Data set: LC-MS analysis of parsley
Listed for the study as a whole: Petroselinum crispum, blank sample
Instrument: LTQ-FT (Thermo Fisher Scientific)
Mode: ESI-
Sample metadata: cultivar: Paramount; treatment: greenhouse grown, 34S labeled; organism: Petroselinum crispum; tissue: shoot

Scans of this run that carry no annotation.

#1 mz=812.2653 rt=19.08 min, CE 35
m/z|relative abundance
409.7103|35
469.9031|100
604.6852|90

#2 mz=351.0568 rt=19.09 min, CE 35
m/z|relative abundance
127.1665|20
133.0356|16
154.0265|21
158.8981|10
174.9350|100
277.2143|35
278.8822|18
305.2422|38
307.2297|35
308.1950|32
321.2139|40
323.1445|10
333.0598|31
334.1193|23

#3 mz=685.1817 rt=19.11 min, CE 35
m/z|relative abundance
216.9524|2
303.2073|6
321.0130|5
343.2429|3
345.0562|6
363.1964|7
497.1583|1
509.1023|2
521.2401|22
539.1829|9
565.2158|1
581.2413|21
625.1876|19
643.0516|1
667.0894|100

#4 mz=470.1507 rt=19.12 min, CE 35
m/z|relative abundance
178.9655|3
295.2069|1
309.0340|2
341.1286|100
342.2134|27
367.1432|1
386.8863|15
392.9989|1
411.2256|2
425.0048|47
427.0497|1

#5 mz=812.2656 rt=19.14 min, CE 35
m/z|relative abundance
636.1328|27
768.2961|27
792.4416|100
794.1301|33

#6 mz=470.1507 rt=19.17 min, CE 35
m/z|relative abundance
179.2189|2
219.0372|1
282.3176|1
296.9608|3
308.8509|1
339.3740|2
341.1557|100
342.1424|8
367.0728|2
385.1402|1
387.1096|20
411.1650|6
425.0059|38

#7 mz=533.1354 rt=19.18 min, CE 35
m/z|relative abundance
191.0086|100
334.9977|1
359.1454|2
372.9009|1
402.9764|1

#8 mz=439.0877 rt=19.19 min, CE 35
m/z|relative abundance
191.0779|32
205.0977|13
229.0548|12
247.0689|3
259.0451|30
264.9399|7
277.0377|27
305.0811|17
308.8752|8
310.0724|5
310.9666|8
327.1929|11
334.9526|53
341.2415|46
349.0284|17
376.0404|10
379.1281|14
383.3014|8
409.0897|19
411.1549|4
421.1422|100

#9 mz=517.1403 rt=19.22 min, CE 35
m/z|relative abundance
173.0061|6
175.0957|100
274.8824|1
324.8444|5
340.9709|6
342.2227|2
343.1538|17
345.1396|2
354.9927|5
383.0189|4
418.6685|3
432.8748|6
473.3337|11
483.2256|3
499.1320|7

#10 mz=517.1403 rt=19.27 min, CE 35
m/z|relative abundance
173.8765|2
175.0328|100
340.8539|7
342.2258|3
342.9460|5
388.0542|3
400.9771|2
419.2190|4
457.4274|5
471.5369|20
475.5655|3
481.1874|2
496.6968|6
498.7808|4

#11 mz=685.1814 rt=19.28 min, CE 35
m/z|relative abundance
216.9938|2
302.9487|10
321.1949|9
343.2847|4
345.4174|4
346.0673|3
363.1240|3
364.0236|1
479.2783|2
494.4972|3
504.4987|6
521.2194|15
522.2689|18
538.9564|1
540.3545|2
581.2419|10
582.1689|19
625.1705|7
626.0580|18
667.1417|33
668.1727|100

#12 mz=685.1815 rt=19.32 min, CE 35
m/z|relative abundance
303.1282|6
304.0911|1
320.9885|11
343.9787|7
345.1048|2
345.8967|3
363.2512|3
364.1696|2
437.3056|2
480.1251|1
488.1509|2
495.4568|2
510.1624|5
521.2418|15
522.2143|30
524.2224|2
539.2397|2
540.2115|16
582.2012|34
588.1630|1
626.2391|21
667.1760|32
668.2451|100
